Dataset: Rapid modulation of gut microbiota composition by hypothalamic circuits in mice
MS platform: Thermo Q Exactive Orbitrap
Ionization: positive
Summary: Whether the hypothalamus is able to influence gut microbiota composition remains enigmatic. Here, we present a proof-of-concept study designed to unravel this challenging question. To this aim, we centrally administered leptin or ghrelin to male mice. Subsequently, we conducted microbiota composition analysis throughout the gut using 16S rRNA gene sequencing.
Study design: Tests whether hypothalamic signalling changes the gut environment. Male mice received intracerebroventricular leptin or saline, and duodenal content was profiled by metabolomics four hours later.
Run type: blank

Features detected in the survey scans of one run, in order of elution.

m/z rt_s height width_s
185.1284 91 1.1e6 13
344.2274 91 1.0e6 26
300.2013 91 7.6e5 13
124.0757 91 6.2e5 13
152.1069 98 9.2e6 13
84.0637 98 2.6e6 52
388.2537 98 1.0e6 26
140.0535 101 6.2e5 10
88.0756 101 4.8e5 19
144.9821 104 6.4e6 19
84.0807 108 1.0e6 23
116.0706 108 9.2e5 23
432.2800 111 7.2e5 26
142.1226 111 4.8e5 19
105.0423 114 1.0e6 45
82.0481 114 6.8e5 58
128.1069 114 4.5e5 16
84.0574 114 4.4e5 29
83.0603 117 5.2e7 26
130.1590 117 1.9e6 23
116.0706 117 9.6e5 19
476.3063 117 6.9e5 23
108.0682 117 6.4e5 55
123.0854 117 4.4e5 13
130.0862 127 2.5e6 42
84.0807 130 1.0e6 36
88.0756 130 4.8e5 26
94.0525 130 4.4e5 55
81.0448 134 1.5e7 39
74.0964 134 1.8e6 13
130.0863 137 2.3e6 29
130.1590 137 1.9e6 19
81.0449 143 1.2e7 13
210.1488 143 7.4e5 19
142.1227 143 6.9e5 45
123.0854 150 1.2e6 10
84.0574 150 4.6e5 32
84.0637 153 2.5e6 19
118.0685 153 7.4e5 16
108.0682 153 5.4e5 23
144.9821 156 7.1e6 48
146.9803 156 3.2e6 32
74.0965 156 1.8e6 32
224.0835 156 1.4e6 13
116.0706 156 9.5e5 29
162.1277 159 4.8e5 13
95.0604 163 5.7e6 19
84.0637 169 2.7e6 26
116.0706 169 9.5e5 23
88.0757 169 5.0e5 36
81.0448 176 1.5e7 48
95.0604 176 6.9e6 13
130.1590 176 2.0e6 32
108.0807 176 8.1e5 13
83.0603 179 5.3e7 32
170.1174 179 3.1e6 13
130.0862 179 2.3e6 23
210.1487 179 8.5e5 16
108.0682 179 6.1e5 29
84.0574 179 4.5e5 42
64.0161 182 8.5e5 16
83.0579 192 4.8e5 55
182.1539 195 4.8e6 13
82.0480 195 5.8e5 13
304.2995 195 5.6e5 13
83.0604 198 5.6e7 16
130.1590 198 2.0e6 19
61.0399 198 9.0e5 13
238.0992 201 7.0e6 13
81.0449 205 1.5e7 16
83.0581 205 5.4e5 45
298.3467 208 9.2e5 13
224.0837 208 8.2e5 13
171.1209 208 5.3e5 16
118.0685 208 4.5e5 13
95.0604 211 6.9e6 10
98.0560 211 4.6e5 13
81.0449 214 1.5e7 36
144.9822 214 1.0e7 23
146.9803 214 4.6e6 78
180.1383 214 9.4e5 16
107.9668 214 6.3e5 230
79.0292 214 4.7e5 39
162.1277 214 4.4e5 13
108.0808 221 5.7e5 16
100.0757 227 1.3e6 32
230.2478 231 1.0e6 13
83.0604 237 6.3e7 59
144.9822 237 6.3e6 33
170.1176 237 1.7e6 13
86.0600 237 4.9e5 39
130.1591 240 1.1e7 13
238.0993 240 8.4e6 13
182.1904 240 4.5e6 13
64.0160 240 1.1e6 68
182.1541 244 5.5e6 20
122.0965 244 2.7e6 10
64.0161 250 8.7e5 26
122.0965 254 8.5e6 16
222.1852 254 6.8e5 16
86.0600 254 5.2e5 16
212.1182 254 5.2e5 13
200.1645 254 5.1e5 13
155.1543 254 4.6e5 13
180.1383 257 7.7e5 16
94.0526 257 4.6e5 78
81.0449 260 1.5e7 52
95.0604 260 7.4e6 65
146.9804 260 2.8e6 20
130.0863 260 2.5e6 233
88.0393 260 1.0e6 117
108.0682 260 6.5e5 120
186.2217 260 5.0e5 29
84.0574 260 4.9e5 29
139.0503 263 2.7e6 10
83.0605 267 4.1e7 13
188.2010 270 7.2e5 16
95.0604 273 6.9e6 13
100.0757 273 1.6e6 49
82.0482 273 6.6e5 13
86.0600 276 4.6e5 29
122.0965 286 1.1e7 16
138.1278 289 1.5e6 19
102.0914 299 1.3e6 26
160.1333 299 9.6e5 16
83.0604 302 5.1e7 46
144.9823 302 6.1e6 46
130.1591 302 2.1e6 42
84.0575 302 4.4e5 26
95.0603 312 7.2e6 19
74.0965 312 1.9e6 191
100.0757 312 1.4e6 26
166.1227 312 4.8e5 16
144.9822 315 6.5e6 26
200.1646 315 1.1e6 13
116.0707 315 1.0e6 198
138.0914 315 7.5e5 20
214.1802 315 6.2e5 16
88.0393 319 9.9e5 16
86.0600 319 5.2e5 197
196.1697 325 1.3e6 16
60.0447 328 2.7e6 16
142.1228 328 9.8e5 16
124.1122 332 1.9e6 19
88.0393 335 9.0e5 55
79.0292 335 4.9e5 26
170.1176 335 4.4e5 19
144.9822 338 5.7e6 16
200.1646 338 1.1e6 29
84.0574 341 5.9e5 55
95.0604 344 7.4e6 39
100.0757 344 1.5e6 16
60.0448 344 6.0e5 19
83.0604 348 6.8e7 58
182.1541 348 9.5e6 16
130.1591 348 2.1e6 45
81.0449 351 1.6e7 32
79.0292 351 5.0e5 45
94.0526 351 4.5e5 32
100.0757 354 1.7e6 16
110.0201 361 5.1e5 35
102.0914 361 5.0e5 19
156.1384 364 3.7e6 26
130.1591 364 2.1e6 19
102.1278 370 2.2e6 19
64.0160 370 1.4e6 16
84.0808 377 2.4e6 74
74.0965 377 2.0e6 29
174.1489 377 4.5e5 13
88.0757 380 1.1e6 19
88.1121 386 1.0e6 13
83.0604 393 1.0e8 16
60.0447 393 1.1e6 29
64.0160 396 1.9e6 42
84.0574 396 1.2e6 36
116.0706 396 7.9e5 158
110.0201 396 7.9e5 19
79.0292 396 5.3e5 16
107.9668 396 5.1e5 171
144.9822 399 8.7e6 39
74.0601 399 6.1e6 10
84.0807 399 3.6e6 36
130.1591 399 2.6e6 36
200.1646 399 2.5e6 19
156.1384 403 6.2e7 13
100.0757 403 2.5e6 42
174.1489 403 1.1e6 13
94.0526 403 4.7e5 16
74.0601 406 2.2e7 26
74.0602 409 2.3e7 13
81.0449 409 1.6e7 19
60.0447 409 1.4e6 55
84.0574 409 1.1e6 23
83.0576 409 9.5e5 29
83.0604 412 1.4e8 32
170.1175 419 1.6e6 19
96.0637 422 4.5e5 240
84.0636 425 6.6e6 13
84.0807 425 4.0e6 36
130.1590 425 3.5e6 23
